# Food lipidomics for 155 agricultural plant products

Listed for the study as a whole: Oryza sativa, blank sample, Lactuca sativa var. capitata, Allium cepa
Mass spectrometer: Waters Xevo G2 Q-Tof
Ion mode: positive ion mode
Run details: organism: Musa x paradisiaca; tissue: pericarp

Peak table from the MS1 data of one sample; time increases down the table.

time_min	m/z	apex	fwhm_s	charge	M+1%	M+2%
11.47	114.089	6.5e2	2	-	-	-
11.47	207.156	3.8e2	2	-	-	-
11.48	171.136	3.2e2	2	-	-	-
11.48	219.174	3.1e2	2	-	-	-
11.49	125.107	4.3e2	2	-	-	-
11.49	1285.992	1.2e3	4	-	-	-
11.49	169.135	9.2e2	3	-	-	-
11.49	716.511	5.3e2	2	-	-	-
11.49	450.359	2.9e2	2	-	-	-
11.50	427.384	4.7e2	4	-	-	-
11.50	428.383	3.1e2	3	-	-	-
11.50	391.278	1.5e3	2	1	41	-
11.50	1283.951	4.8e2	4	-	-	-
11.50	111.095	4.3e2	2	-	-	-
11.50	279.098	3.6e2	2	-	-	-
11.50	198.159	2.9e2	1	-	-	-
11.51	1284.018	9.6e2	2	-	-	-
11.51	1198.134	4.6e2	3	-	-	-
11.51	301.221	7.6e2	2	-	-	-
11.51	279.161	4.7e2	4	-	-	-
11.51	1197.047	4.4e2	1	-	-	-
11.51	128.106	3.6e2	3	-	-	-
11.52	125.109	7.0e2	2	-	-	-
11.52	139.120	3.7e2	2	-	-	-
11.54	1196.141	1.1e3	2	-	-	-
11.54	251.186	2.9e2	2	-	-	-
11.55	129.106	6.3e2	3	-	-	-
11.55	207.158	4.3e2	4	-	-	-
11.55	428.389	2.9e2	3	-	-	-
11.56	279.149	5.9e2	1	-	-	-
11.56	688.492	5.5e2	2	-	-	-
11.56	183.148	5.3e2	2	-	-	-
11.56	301.213	4.7e2	2	1	16	-
11.56	128.110	4.0e2	2	-	-	-
11.57	190.958	9.6e2	7	-	-	-
11.57	129.101	5.3e2	2	-	-	-
11.57	1284.016	3.0e2	2	-	-	-
11.58	722.771	7.0e2	4	-	-	-
11.58	139.121	6.7e2	3	-	-	-
11.58	111.092	5.2e2	4	-	-	-
11.58	251.185	3.2e2	3	-	-	-
11.59	196.145	2.9e2	2	-	-	-
11.59	219.178	3.7e2	2	-	-	-
11.59	279.161	3.5e2	2	-	-	-
11.59	118.086	3.4e2	2	-	-	-
11.59	338.342	2.8e2	4	-	-	-
11.60	338.334	5.0e2	1	-	-	-
11.60	125.105	3.7e2	2	-	-	-
11.60	207.158	6.7e2	2	-	-	-
11.61	209.083	2.8e2	3	-	-	-
11.61	142.125	4.3e2	1	-	-	-
11.61	184.156	4.3e2	2	-	-	-
11.61	714.484	4.1e2	4	-	-	-
11.61	156.140	2.8e2	2	-	-	-
11.62	199.174	3.3e2	2	-	-	-
11.62	125.109	5.6e2	3	-	-	-
11.62	151.124	5.2e2	3	-	-	-
11.63	171.151	5.4e2	3	-	-	-
11.63	392.293	4.7e2	2	-	-	-
11.63	149.019	4.6e2	2	-	-	-
11.64	207.163	3.2e2	2	-	-	-
11.64	338.347	3.0e2	2	-	-	-
11.64	131.105	2.8e2	2	-	-	-
11.64	139.125	6.0e2	7	-	-	-
11.64	199.172	2.9e2	3	-	-	-
11.65	128.103	4.2e2	2	-	-	-
11.65	167.039	3.7e2	3	-	-	-
11.65	190.958	9.2e2	4	-	-	-
11.66	427.382	6.4e2	6	-	-	-
11.66	988.816	4.7e2	1	-	-	-
11.66	129.105	4.1e2	3	-	-	-
11.68	199.165	3.4e2	1	-	-	-
11.69	142.122	7.2e2	2	-	-	-
11.69	279.158	6.2e2	6	-	-	-
11.70	188.958	1.3e3	7	-	-	-
11.70	427.368	8.5e2	5	-	-	-
11.70	690.500	5.8e2	5	-	-	-
11.70	505.331	5.5e2	3	-	-	-
11.71	111.093	6.4e2	3	-	-	-
11.71	125.111	2.8e2	2	-	-	-
11.72	938.949	3.5e2	2	-	-	-
11.72	758.571	2.8e2	3	-	-	-
11.73	171.147	4.9e2	2	-	-	-
11.74	171.137	3.4e2	3	-	-	-
11.74	125.106	3.6e2	1	-	-	-
11.75	285.215	4.6e2	3	-	-	-
11.75	155.120	8.5e2	2	-	-	-
11.75	190.956	9.1e2	2	-	-	-
11.75	188.966	7.8e2	3	-	-	-
11.76	149.932	1.6e3	6	-	-	-
11.76	183.148	6.1e2	5	-	-	-
11.76	1016.870	3.8e2	1	-	-	-
11.77	789.666	4.4e2	1	-	-	-
11.77	996.980	2.9e2	2	-	-	-
11.77	171.150	5.5e2	8	-	-	-
11.77	392.285	5.3e2	5	-	-	-
11.77	158.156	3.6e2	2	-	-	-
11.77	195.128	3.3e2	2	-	-	-
11.78	129.103	5.9e2	8	-	-	-
11.78	155.115	5.1e2	4	1	21	-
11.78	137.111	3.0e2	3	-	-	-
11.78	169.139	7.2e2	3	-	-	-
11.78	690.506	3.4e2	2	-	-	-
11.79	198.160	3.5e2	3	-	-	-
11.79	129.099	2.8e2	2	-	-	-
11.79	139.123	6.3e2	3	-	-	-
11.80	125.108	5.3e2	9	-	-	-
11.80	151.124	4.8e2	2	-	-	-
11.80	279.148	4.9e2	2	-	-	-
11.80	338.340	3.6e2	3	-	-	-
11.81	171.133	4.9e2	1	-	-	-
11.81	285.226	3.5e2	3	-	-	-
11.81	153.136	3.0e2	3	-	-	-
11.81	428.385	2.9e2	1	-	-	-
11.82	392.291	6.0e2	5	-	-	-
11.82	149.929	1.3e3	2	-	-	-
11.82	1017.854	6.7e2	2	-	-	-
11.82	301.214	6.1e2	13	-	-	-
11.82	575.501	3.3e2	2	-	-	-
11.83	695.476	2.9e2	2	-	-	-
11.83	244.211	4.6e2	2	-	-	-
11.83	207.157	3.3e2	4	-	-	-
11.84	1057.942	5.9e2	2	-	-	-
11.84	1016.876	5.1e2	3	-	-	-
11.84	167.035	5.0e2	3	-	-	-
11.85	167.030	4.1e2	3	-	-	-
11.85	824.764	3.0e2	3	-	-	-
11.86	169.133	8.7e2	5	-	-	-
11.86	137.106	3.1e2	3	-	-	-
11.87	151.120	6.7e2	1	-	-	-
11.87	688.486	3.5e2	6	-	-	-
11.88	690.499	7.5e2	2	-	-	-
11.88	198.163	3.0e2	2	-	-	-
11.88	128.106	6.6e2	2	-	-	-
11.89	139.123	6.1e2	3	-	-	-
11.89	128.110	5.5e2	2	-	-	-
11.90	789.650	3.4e2	2	-	-	-
11.90	761.619	3.0e2	2	-	-	-
11.90	167.034	3.7e2	2	-	-	-
11.91	151.120	6.0e2	2	-	-	-
11.91	392.282	5.7e2	2	-	-	-
11.91	190.957	1.1e3	19	-	-	-
11.92	279.163	3.5e2	2	-	-	-
11.92	125.110	3.5e2	1	-	-	-
11.92	170.129	1.5e3	33	1	20	-
11.92	155.118	3.9e2	4	-	-	-
11.92	111.095	3.9e2	2	-	-	-
11.92	450.350	4.3e2	3	-	-	-
11.92	762.631	3.8e2	2	-	-	-
11.92	338.345	3.0e2	3	-	-	-
11.93	712.469	8.6e2	2	-	-	-
11.93	142.122	4.8e2	1	-	-	-
11.93	111.117	3.6e2	4	-	-	-
11.93	248.162	2.7e2	2	-	-	-
11.94	420.335	4.7e2	2	-	-	-
11.94	761.640	4.1e2	1	-	-	-
11.94	1063.998	4.3e2	6	-	-	-
11.94	1456.318	3.0e2	3	-	-	-
11.95	427.376	7.7e2	4	-	-	-
11.95	207.158	4.5e2	3	-	-	-
11.95	251.184	4.1e2	4	-	-	-
11.95	188.955	6.0e2	2	-	-	-
11.95	1016.839	5.1e2	4	-	-	-
11.96	219.176	3.9e2	2	-	-	-
11.96	114.091	3.5e2	1	-	-	-
11.96	139.126	5.7e2	2	-	-	-
11.97	789.657	5.0e2	2	-	-	-
11.97	118.087	3.3e2	2	-	-	-
11.97	207.165	3.2e2	4	-	-	-
11.98	111.094	4.5e2	3	-	-	-
11.98	1017.855	4.5e2	1	-	-	-
11.98	279.159	3.7e2	1	-	-	-
11.98	173.082	3.5e2	2	-	-	-
11.99	427.372	6.5e2	1	-	-	-
11.99	241.201	3.2e2	2	-	-	-
11.99	214.148	3.1e2	2	-	-	-
11.99	129.098	5.9e2	3	-	-	-
11.99	450.356	3.6e2	8	-	-	-
12.00	139.122	6.4e2	2	-	-	-
12.00	1062.982	5.7e2	2	-	-	-
12.00	111.091	4.3e2	3	-	-	-
12.00	199.169	3.7e2	13	-	-	-
12.00	125.107	4.1e2	2	-	-	-
12.01	169.130	1.1e3	4	-	-	-
12.01	796.723	7.8e2	2	-	-	-
12.01	171.149	5.5e2	11	-	-	-
12.01	392.282	4.6e2	3	-	-	-
12.02	158.154	3.5e2	4	-	-	-
12.02	183.154	5.3e2	3	-	-	-
12.03	155.118	4.8e2	3	-	-	-
12.04	170.135	7.1e2	2	-	-	-
12.04	427.385	5.7e2	5	-	-	-
12.04	1263.166	4.8e2	2	-	-	-
12.04	419.308	3.2e2	1	-	-	-
12.04	1008.968	3.5e2	3	-	-	-
12.05	1261.182	7.5e2	2	-	-	-
12.05	1016.847	6.3e2	6	-	-	-
12.05	392.291	4.6e2	7	-	-	-
12.05	167.037	3.6e2	2	-	-	-
12.05	761.630	3.4e2	3	-	-	-
12.06	1365.297	3.6e2	5	-	-	-
12.06	789.640	3.3e2	4	-	-	-
12.06	1366.279	4.9e2	3	-	-	-
12.07	691.510	3.6e2	2	-	-	-
12.08	1017.864	3.4e2	4	-	-	-
12.08	1008.944	3.0e2	2	-	-	-
12.09	1261.168	1.6e3	8	-	-	-
12.09	427.371	6.1e2	4	-	-	-
12.09	712.484	3.1e2	3	-	-	-
12.10	301.216	4.8e2	2	-	-	-
12.10	199.174	4.2e2	3	-	-	-
12.10	142.125	3.2e2	2	-	-	-
12.10	1350.045	3.2e2	3	-	-	-
12.10	128.110	3.1e2	3	-	-	-
12.11	171.149	5.8e2	8	-	-	-
12.11	128.106	4.9e2	6	-	-	-
12.11	125.109	4.7e2	7	-	-	-
12.11	137.108	3.8e2	5	-	-	-
12.11	1261.185	1.6e3	3	1	112	-
12.11	427.378	5.3e2	3	-	-	-
12.11	1366.252	3.9e2	3	-	-	-
12.11	205.092	2.8e2	2	-	-	-
12.12	111.092	4.6e2	3	-	-	-
12.12	1352.045	6.0e2	5	-	-	-
12.12	692.512	3.1e2	1	-	-	-
12.13	149.931	1.2e3	13	-	-	-
12.13	1367.292	3.3e2	3	-	-	-
12.13	199.169	2.9e2	2	-	-	-
12.14	427.386	4.6e2	1	-	-	-
12.14	155.115	3.4e2	5	-	-	-
12.14	167.032	7.4e2	2	-	-	-
12.14	190.950	7.4e2	2	-	-	-
12.14	392.283	6.3e2	3	-	-	-
12.14	125.112	4.7e2	3	-	-	-
12.14	158.154	3.3e2	5	-	-	-
12.14	171.152	4.9e2	2	-	-	-
12.14	688.492	2.8e2	4	-	-	-
12.15	1366.302	5.0e2	3	-	-	-
12.15	139.121	3.2e2	3	-	-	-
12.15	125.105	3.2e2	2	-	-	-
12.16	1264.159	3.5e2	2	-	-	-
12.17	129.099	2.9e2	2	-	-	-
12.17	1262.149	1.2e3	2	-	-	-
12.18	111.090	5.4e2	2	-	-	-
12.18	190.957	8.9e2	3	-	-	-
12.19	1366.306	4.6e2	2	-	-	-
12.19	219.171	3.0e2	2	-	-	-
12.20	392.298	4.7e2	2	-	-	-
12.20	125.103	2.8e2	1	-	-	-
12.20	427.374	8.2e2	7	-	-	-
12.20	1264.189	6.0e2	1	-	-	-
12.21	301.217	6.7e2	6	-	-	-
12.21	129.105	5.1e2	5	-	-	-
12.21	690.504	4.9e2	3	-	-	-
12.21	1017.846	3.6e2	4	-	-	-
12.21	188.958	1.5e3	3	-	-	-
12.21	688.483	6.9e2	2	-	-	-
12.21	789.648	3.8e2	2	-	-	-
12.22	170.131	1.2e3	3	-	-	-
12.22	207.155	4.8e2	3	-	-	-
12.22	1352.053	3.4e2	4	-	-	-
12.22	155.119	3.3e2	6	-	-	-
12.22	149.928	1.5e3	2	-	-	-
12.22	183.147	5.2e2	1	-	-	-
12.22	199.171	5.0e2	1	-	-	-
12.22	399.339	4.7e2	2	-	-	-
12.22	1365.271	3.8e2	4	-	-	-
12.22	111.092	3.6e2	3	-	-	-
12.23	111.088	3.6e2	2	-	-	-
12.23	1261.117	2.8e2	2	-	-	-
12.23	190.958	1.3e3	4	-	-	-
12.23	129.101	4.1e2	3	-	-	-
12.24	1366.284	4.8e2	2	1	93	-
12.24	1016.877	3.4e2	2	-	-	-
12.24	338.336	3.1e2	2	-	-	-
12.24	1262.161	5.0e2	2	-	-	-
12.24	128.104	3.4e2	3	-	-	-
12.24	279.151	2.9e2	2	-	-	-
12.25	1262.174	8.2e2	1	-	-	-
12.25	237.184	3.0e2	1	-	-	-
12.26	1354.048	5.5e2	2	-	-	-
12.26	782.567	2.8e2	2	-	-	-
12.26	125.112	4.9e2	3	-	-	-
12.26	1391.304	4.8e2	2	-	-	-
12.27	1366.322	6.8e2	3	-	-	-
12.27	1352.032	4.2e2	2	-	-	-
12.27	199.173	3.6e2	2	-	-	-
12.27	1266.183	3.4e2	2	-	-	-
12.28	207.156	4.6e2	2	-	-	-
12.28	167.038	3.4e2	2	-	-	-
12.28	147.931	1.1e3	8	-	-	-
12.28	279.155	3.6e2	2	-	-	-
12.29	156.117	5.2e2	1	-	-	-
12.29	125.107	5.0e2	6	-	-	-
12.30	190.957	9.9e2	3	-	-	-
12.30	157.133	4.7e2	1	-	-	-
12.30	206.156	2.9e2	3	-	-	-
12.30	158.158	2.7e2	2	-	-	-
12.31	215.134	4.6e2	2	-	-	-
12.31	1366.259	6.1e2	3	-	-	-
12.31	690.502	4.6e2	4	-	-	-
12.31	1365.272	4.4e2	4	-	-	-
12.31	111.087	3.2e2	3	-	-	-
12.31	449.326	3.0e2	2	-	-	-
12.31	219.169	3.0e2	4	-	-	-
12.32	1352.062	8.2e2	4	1	91	-
12.32	301.216	8.1e2	5	-	-	-
12.32	183.153	5.1e2	2	-	-	-
12.32	237.185	4.1e2	2	-	-	-
12.32	688.479	3.3e2	3	-	-	-
12.33	1266.196	4.4e2	5	-	-	-
12.33	1356.057	4.1e2	4	-	-	-
12.33	691.487	3.0e2	1	-	-	-
12.34	170.128	1.4e3	12	-	-	-
12.34	1354.074	7.8e2	4	-	-	-
12.34	1365.288	4.6e2	3	-	-	-
12.34	712.489	2.9e2	1	-	-	-
12.34	129.104	6.9e2	2	-	-	-
12.34	1266.233	5.3e2	2	-	-	-
12.34	128.109	5.0e2	3	-	-	-
12.34	1366.263	4.7e2	2	-	-	-
12.35	149.025	1.2e3	14	-	-	-
12.35	302.209	4.7e2	3	-	-	-
12.35	139.124	5.8e2	7	-	-	-
12.35	207.162	4.5e2	2	-	-	-
12.36	155.115	4.3e2	2	-	-	-
12.36	111.088	5.1e2	1	-	-	-
12.36	125.108	4.7e2	3	-	-	-
12.36	1353.046	4.4e2	4	-	-	-
12.36	137.108	3.3e2	2	-	-	-
12.36	106.908	2.8e2	2	-	-	-
12.37	190.960	9.0e2	1	-	-	-
12.37	153.134	3.4e2	3	-	-	-
12.37	167.033	6.6e2	3	-	-	-
12.37	1355.099	4.5e2	4	-	-	-
12.38	226.185	3.4e2	1	-	-	-
12.38	1265.193	1.8e3	8	-	-	-
12.38	1367.284	3.5e2	2	-	-	-
12.38	241.203	3.4e2	2	-	-	-
12.39	1265.181	1.0e3	1	-	-	-
12.39	1355.055	8.2e2	8	-	-	-
12.39	413.268	3.1e2	2	-	-	-
12.40	190.957	9.2e2	8	-	-	-
12.41	139.126	5.4e2	1	-	-	-
12.41	1266.201	3.5e2	1	-	-	-
12.41	171.149	5.2e2	4	-	-	-
12.41	156.138	3.3e2	2	-	-	-
12.41	1366.264	2.9e2	2	-	-	-
12.42	114.090	8.6e2	2	-	-	-
12.42	167.036	4.3e2	3	-	-	-
12.43	427.377	7.3e2	6	-	-	-
12.43	1366.299	7.2e2	2	-	-	-
12.45	391.284	1.7e3	12	1	34	-
12.45	691.524	9.0e2	2	-	-	-
12.45	279.152	3.9e2	2	1	28	-
12.46	131.107	5.6e2	3	-	-	-
12.46	1365.260	3.7e2	2	-	-	-
12.46	695.462	3.2e2	2	-	-	-
12.47	279.158	6.0e2	10	-	-	-
12.47	309.224	3.2e2	2	-	-	-
12.48	690.505	5.1e2	2	-	-	-
12.49	142.126	5.1e2	2	-	-	-
12.49	111.092	3.3e2	2	-	-	-
12.50	183.149	4.2e2	4	-	-	-
12.50	167.038	3.6e2	1	-	-	-
12.50	149.023	1.1e3	5	-	-	-
12.50	301.214	6.3e2	6	-	-	-
12.50	155.119	4.0e2	7	-	-	-
12.50	1016.875	3.7e2	2	-	-	-
12.50	371.315	3.5e2	4	-	-	-
12.51	188.959	8.7e2	4	-	-	-
12.52	183.147	3.2e2	3	-	-	-
12.52	171.150	6.5e2	12	-	-	-
12.52	690.489	5.0e2	4	-	-	-
12.53	128.105	5.7e2	3	-	-	-
12.54	219.177	3.1e2	4	-	-	-
12.54	190.957	9.3e2	5	1	13	-
12.55	129.105	7.6e2	3	-	-	-
12.55	207.159	3.0e2	3	-	-	-
12.55	128.112	2.8e2	2	-	-	-
12.56	301.215	4.6e2	2	-	-	-
12.56	128.106	4.2e2	4	-	-	-
12.56	188.956	1.3e3	2	-	-	-
12.56	392.283	9.7e2	1	-	-	-
12.56	183.145	3.6e2	2	-	-	-
12.56	371.318	3.1e2	2	-	-	-
12.57	419.327	5.1e2	2	-	-	-
12.57	125.108	3.8e2	4	-	-	-
12.57	151.122	6.8e2	5	-	-	-
12.57	129.102	5.7e2	5	-	-	-
12.57	167.037	3.5e2	4	-	-	-
12.57	241.199	3.3e2	2	-	-	-
12.58	251.189	3.6e2	3	-	-	-
12.58	149.927	7.3e2	3	-	-	-
12.59	183.155	3.3e2	2	-	-	-
12.59	315.253	2.9e2	2	-	-	-
12.59	183.136	6.0e2	2	-	-	-
12.59	171.144	4.1e2	3	-	-	-
12.60	151.116	4.3e2	4	-	-	-
12.60	688.477	3.2e2	2	-	-	-
